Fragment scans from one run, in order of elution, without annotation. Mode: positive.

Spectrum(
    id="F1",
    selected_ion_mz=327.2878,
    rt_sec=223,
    masses=np.array([310.3082, 310.2292, 310.1743, 309.2813, 269.1748, 251.0002, 240.1718, 239.2442, 233.0343, 228.0919, 215.0271, 174.9926, 153.0690, 152.0590, 151.0515, 137.0200, 98.9857, 88.1125]),
    heights=np.array([14, 14, 16, 40, 15, 59, 13, 8, 16, 19, 35, 48, 12, 24, 14, 9, 100, 13])
)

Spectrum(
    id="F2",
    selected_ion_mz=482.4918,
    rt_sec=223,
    masses=np.array([482.4919, 465.4547, 465.4311, 465.3762, 464.3111, 447.3820, 441.3265, 429.3661, 422.2739, 419.3916, 328.2861, 327.2929, 297.1500, 283.1725, 177.1137, 170.0290, 133.0871, 88.1128]),
    heights=np.array([100, 5, 8, 38, 10, 15, 5, 15, 12, 11, 24, 5, 9, 25, 6, 5, 13, 90])
)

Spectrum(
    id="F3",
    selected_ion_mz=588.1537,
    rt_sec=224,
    masses=np.array([588.1533, 571.1321, 570.1584, 553.1145, 553.0848, 528.0912, 493.0823, 481.0784, 477.0516, 465.0518, 415.0359, 403.0361, 388.9859, 386.9956, 326.9652, 198.1205, 197.0818, 135.0613]),
    heights=np.array([47, 19, 3, 10, 4, 4, 35, 19, 100, 14, 59, 20, 12, 6, 46, 4, 7, 35])
)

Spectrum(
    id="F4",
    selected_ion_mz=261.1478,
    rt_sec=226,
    masses=np.array([261.1513, 219.1192, 215.1356, 201.1016, 201.0745, 160.0392, 159.9992, 159.1154, 159.0396, 159.0070, 158.9935, 149.0250, 142.0361, 141.0421, 141.0100, 140.0036, 99.9801, 98.9766]),
    heights=np.array([19, 9, 6, 9, 6, 15, 15, 8, 29, 15, 4, 5, 10, 10, 18, 44, 22, 100])
)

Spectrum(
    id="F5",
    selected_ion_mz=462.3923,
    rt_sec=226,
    masses=np.array([462.3986, 445.3646, 445.1490, 445.1210, 444.3889, 444.3684, 429.0955, 429.0731, 427.3610, 420.3539, 403.3600, 399.3735, 341.0167, 277.2254, 266.9934, 167.0699, 165.0883, 109.1001]),
    heights=np.array([100, 53, 6, 28, 22, 19, 18, 10, 27, 18, 83, 14, 24, 6, 6, 20, 12, 7])
)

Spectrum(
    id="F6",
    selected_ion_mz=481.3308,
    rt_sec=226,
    masses=np.array([481.3339, 464.4242, 463.4323, 463.3882, 446.3770, 446.3201, 436.2411, 421.2685, 420.9584, 415.2730, 413.2644, 393.2314, 327.2898, 271.2669, 256.9990, 89.1161, 88.1131, 59.0644]),
    heights=np.array([50, 5, 1, 2, 4, 1, 2, 6, 1, 1, 13, 1, 100, 2, 2, 8, 25, 2])
)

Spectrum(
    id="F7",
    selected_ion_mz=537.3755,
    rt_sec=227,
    masses=np.array([537.3801, 520.4467, 520.4192, 520.3643, 519.3703, 461.3905, 442.1297, 403.3063, 385.2918, 282.0610, 282.0507, 239.2341, 147.0634, 135.0795, 129.0548, 111.0440, 88.1169, 69.0341]),
    heights=np.array([74, 9, 3, 5, 7, 4, 4, 88, 100, 4, 3, 4, 13, 3, 16, 4, 4, 4])
)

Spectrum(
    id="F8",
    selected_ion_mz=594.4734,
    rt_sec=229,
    masses=np.array([594.4734, 577.4791, 577.3904, 577.2856, 559.4717, 541.4610, 531.4879, 523.4522, 477.3960, 445.3652, 411.3351, 405.3852, 405.3676, 281.2486, 279.2325, 245.2216, 184.0717, 100.1129]),
    heights=np.array([100, 27, 2, 3, 40, 10, 2, 5, 6, 3, 2, 2, 4, 2, 33, 2, 2, 8])
)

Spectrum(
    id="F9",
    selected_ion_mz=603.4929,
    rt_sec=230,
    masses=np.array([603.4908, 601.5494, 586.4138, 585.5151, 585.4783, 543.4035, 543.3422, 543.2691, 419.8199, 325.2944, 324.2059, 323.2695, 322.2438, 213.1580, 199.0188, 119.0824, 113.0965, 59.0628]),
    heights=np.array([100, 1, 1, 1, 2, 1, 1, 1, 1, 1, 1, 1, 1, 1, 2, 1, 1, 1])
)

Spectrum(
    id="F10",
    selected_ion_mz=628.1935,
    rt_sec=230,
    masses=np.array([628.1937, 611.1675, 593.1559, 445.1200, 429.0891, 389.1122, 371.1013, 355.0704, 341.0186, 297.0829, 281.0516, 266.9995, 241.0745, 223.0638, 207.0327, 149.0452, 147.0658, 73.0491]),
    heights=np.array([56, 6, 10, 31, 17, 3, 100, 92, 19, 9, 20, 20, 4, 28, 7, 2, 1, 2])
)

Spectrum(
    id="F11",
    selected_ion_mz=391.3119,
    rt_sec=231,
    masses=np.array([279.1594, 261.1489, 167.0340, 149.0231, 121.0287, 113.1331, 71.0875, 57.0730]),
    heights=np.array([9, 3, 15, 100, 2, 3, 4, 2])
)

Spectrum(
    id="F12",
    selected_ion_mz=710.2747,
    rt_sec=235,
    masses=np.array([710.2734, 675.2460, 675.1140, 650.1304, 625.4070, 625.3682, 616.1620, 615.0716, 615.0540, 614.1644, 599.0611, 599.0337, 598.9904, 537.0199, 525.0168, 197.0775, 135.0626, 100.1130]),
    heights=np.array([100, 2, 2, 37, 2, 4, 2, 4, 3, 2, 5, 9, 3, 21, 5, 5, 7, 13])
)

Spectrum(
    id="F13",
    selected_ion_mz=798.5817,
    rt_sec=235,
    masses=np.array([780.5483, 408.3090, 391.2829, 279.1598, 261.1498, 184.0727, 167.0336, 149.0224, 113.1315]),
    heights=np.array([18, 3, 100, 8, 3, 5, 6, 17, 2])
)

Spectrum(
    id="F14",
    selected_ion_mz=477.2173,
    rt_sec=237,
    masses=np.array([477.2195, 460.2855, 445.3616, 435.1682, 417.3515, 417.1591, 394.2579, 394.2491, 394.1974, 379.1057, 361.0987, 229.0009, 183.0406, 165.0294, 147.0185, 117.0084, 83.0505, 59.0635]),
    heights=np.array([76, 4, 3, 100, 5, 13, 3, 3, 3, 20, 4, 55, 31, 14, 6, 6, 3, 3])
)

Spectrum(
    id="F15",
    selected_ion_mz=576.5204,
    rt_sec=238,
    masses=np.array([559.4713, 541.4597, 531.2738, 523.4511, 475.3763, 447.3496, 375.3273, 279.2321, 261.2210, 243.2104, 223.1689, 209.1541, 195.1376, 173.1334, 137.1325, 123.1167, 95.0862, 81.0714]),
    heights=np.array([100, 12, 2, 5, 2, 5, 2, 73, 2, 2, 2, 2, 2, 3, 2, 2, 3, 2])
)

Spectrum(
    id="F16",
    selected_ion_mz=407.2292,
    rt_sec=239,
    masses=np.array([407.2261, 390.3521, 389.3370, 365.2161, 351.0525, 348.2971, 347.2825, 320.2181, 240.8990, 182.9818, 164.9665, 127.0855, 84.0785, 83.0836]),
    heights=np.array([100, 26, 41, 10, 10, 10, 15, 19, 4, 32, 17, 18, 19, 2])
)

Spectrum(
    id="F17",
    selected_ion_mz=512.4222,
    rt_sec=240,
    masses=np.array([495.4234, 495.3665, 477.3936, 477.3565, 477.3374, 435.3460, 417.3512, 417.3302, 399.3257, 381.3376, 327.2035, 217.0704, 179.1028, 133.0868, 125.0607, 89.0627, 88.1140, 74.0980]),
    heights=np.array([7, 100, 16, 12, 7, 15, 10, 11, 12, 15, 54, 13, 7, 13, 8, 8, 10, 6])
)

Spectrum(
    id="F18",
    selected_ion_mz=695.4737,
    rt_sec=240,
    masses=np.array([695.4731, 678.4966, 678.4415, 635.3453, 622.3874, 610.4264, 580.5364, 489.1868, 489.1703, 460.2855, 404.2263, 305.1636, 287.0971, 269.1003, 242.1155, 219.1740, 203.1395, 163.1064]),
    heights=np.array([100, 5, 37, 6, 5, 4, 93, 3, 4, 6, 3, 2, 2, 3, 6, 73, 2, 3])
)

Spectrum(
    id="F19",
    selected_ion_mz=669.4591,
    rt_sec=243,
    masses=np.array([616.1926, 616.1541, 596.3693, 540.3073, 279.1333, 279.0934, 219.1736, 203.1432, 184.0800, 184.0682, 120.0870, 119.0891, 59.0716, 59.0637]),
    heights=np.array([6, 6, 29, 5, 4, 17, 100, 4, 6, 2, 2, 8, 4, 9])
)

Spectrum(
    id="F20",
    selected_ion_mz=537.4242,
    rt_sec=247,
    masses=np.array([537.4255, 535.7140, 501.4539, 479.3636, 477.3294, 477.2208, 403.3131, 385.2978, 361.1022, 282.0477, 59.0631]),
    heights=np.array([100, 1, 1, 1, 2, 1, 1, 1, 1, 1, 18])
)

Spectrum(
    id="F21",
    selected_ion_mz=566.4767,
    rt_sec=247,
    masses=np.array([566.4708, 549.4730, 479.3748, 419.3506, 369.3505, 257.2248, 243.2099, 233.2285, 189.1636, 175.1461, 161.1326, 147.1165, 135.1166, 88.1134]),
    heights=np.array([100, 1, 5, 1, 88, 1, 1, 1, 1, 1, 2, 1, 1, 23])
)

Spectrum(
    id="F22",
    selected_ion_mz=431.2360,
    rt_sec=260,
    masses=np.array([431.2386, 414.3460, 413.3600, 396.3463, 348.1963, 326.9615, 298.2887, 297.2870, 215.0818, 175.1522, 174.1501, 167.0701, 161.0929, 159.0220, 119.0523, 102.1273, 91.0530, 88.1109]),
    heights=np.array([100, 10, 42, 3, 3, 3, 2, 2, 12, 3, 5, 5, 11, 17, 4, 4, 3, 3])
)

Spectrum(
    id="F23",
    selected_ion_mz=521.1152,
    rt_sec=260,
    masses=np.array([503.4358, 503.1118, 459.0048, 400.8734, 398.9666, 299.0606, 297.0760, 281.0507, 223.0649, 207.0312, 191.0068, 133.0889, 131.0824, 88.1114, 59.0629]),
    heights=np.array([4, 22, 2, 11, 4, 15, 10, 100, 85, 73, 3, 4, 4, 2, 3])
)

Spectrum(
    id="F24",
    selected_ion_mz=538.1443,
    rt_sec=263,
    masses=np.array([538.1454, 521.4654, 521.1183, 503.1045, 431.0698, 415.0370, 341.0139, 326.9681, 299.0618, 297.0845, 281.0511, 265.0210, 225.0424, 223.0632, 209.0084, 207.0325, 191.0013, 147.0654]),
    heights=np.array([56, 2, 43, 12, 2, 6, 2, 2, 15, 15, 100, 2, 2, 93, 1, 44, 2, 2])
)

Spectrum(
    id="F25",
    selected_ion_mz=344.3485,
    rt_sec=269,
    masses=np.array([344.3498, 327.2577, 327.2006, 327.0779, 327.0076, 257.1543, 251.0528, 251.0410, 250.9994, 233.0390, 229.0998, 228.0983, 215.0260, 174.9911, 153.0731, 152.0605, 98.9855, 88.1138]),
    heights=np.array([100, 1, 4, 74, 15, 2, 2, 3, 6, 2, 2, 1, 4, 5, 3, 5, 7, 2])
)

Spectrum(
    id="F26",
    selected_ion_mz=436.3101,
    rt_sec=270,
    masses=np.array([419.3342, 419.3120, 419.1663, 418.1721, 391.2850, 376.2863, 374.2730, 366.2689, 353.2097, 279.1590, 261.1486, 167.0338, 149.0234, 147.1211, 121.0264, 113.1348, 71.0881, 57.0751]),
    heights=np.array([2, 5, 21, 1, 100, 12, 1, 2, 1, 16, 7, 17, 88, 1, 1, 3, 3, 2])
)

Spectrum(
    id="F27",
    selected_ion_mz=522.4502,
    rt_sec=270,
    masses=np.array([522.4528, 505.4435, 505.4254, 487.4278, 487.3799, 486.4403, 445.3653, 445.1148, 435.3476, 435.3137, 435.2784, 419.3765, 416.2828, 184.0728, 155.0694, 132.1385, 102.1298, 88.1141]),
    heights=np.array([100, 14, 5, 17, 64, 3, 17, 5, 5, 6, 6, 5, 13, 4, 5, 33, 5, 36])
)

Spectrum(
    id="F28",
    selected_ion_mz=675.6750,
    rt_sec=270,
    masses=np.array([675.6715, 673.5234, 657.5364, 657.4867, 616.2216, 616.1752, 615.1674, 338.3400, 321.3137, 303.3026, 282.2905, 191.1755, 186.0764, 185.0755, 184.0735, 149.1298, 139.1441, 111.1173]),
    heights=np.array([47, 1, 3, 3, 1, 28, 3, 100, 7, 4, 2, 1, 6, 13, 40, 1, 2, 1])
)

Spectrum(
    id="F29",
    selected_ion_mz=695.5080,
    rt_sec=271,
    masses=np.array([695.5050, 636.4382, 635.4020, 608.3323, 580.5359, 512.4456, 512.4245, 490.4626, 254.2488, 146.9847, 88.1123, 75.1035, 74.0978, 59.0654]),
    heights=np.array([100, 24, 1, 1, 22, 12, 2, 1, 1, 1, 1, 1, 1, 1])
)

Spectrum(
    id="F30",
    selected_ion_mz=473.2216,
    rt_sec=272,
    masses=np.array([473.2195, 417.1579, 387.1482, 361.1958, 361.0964, 305.0343, 287.0235, 229.0022, 225.0672, 215.0831, 210.9923, 165.0309, 159.0207, 147.1176, 147.0205, 129.0099, 117.0101, 57.0730]),
    heights=np.array([43, 100, 2, 2, 22, 10, 1, 9, 2, 2, 6, 9, 3, 4, 20, 2, 3, 2])
)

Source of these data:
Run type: pooled QC
Method: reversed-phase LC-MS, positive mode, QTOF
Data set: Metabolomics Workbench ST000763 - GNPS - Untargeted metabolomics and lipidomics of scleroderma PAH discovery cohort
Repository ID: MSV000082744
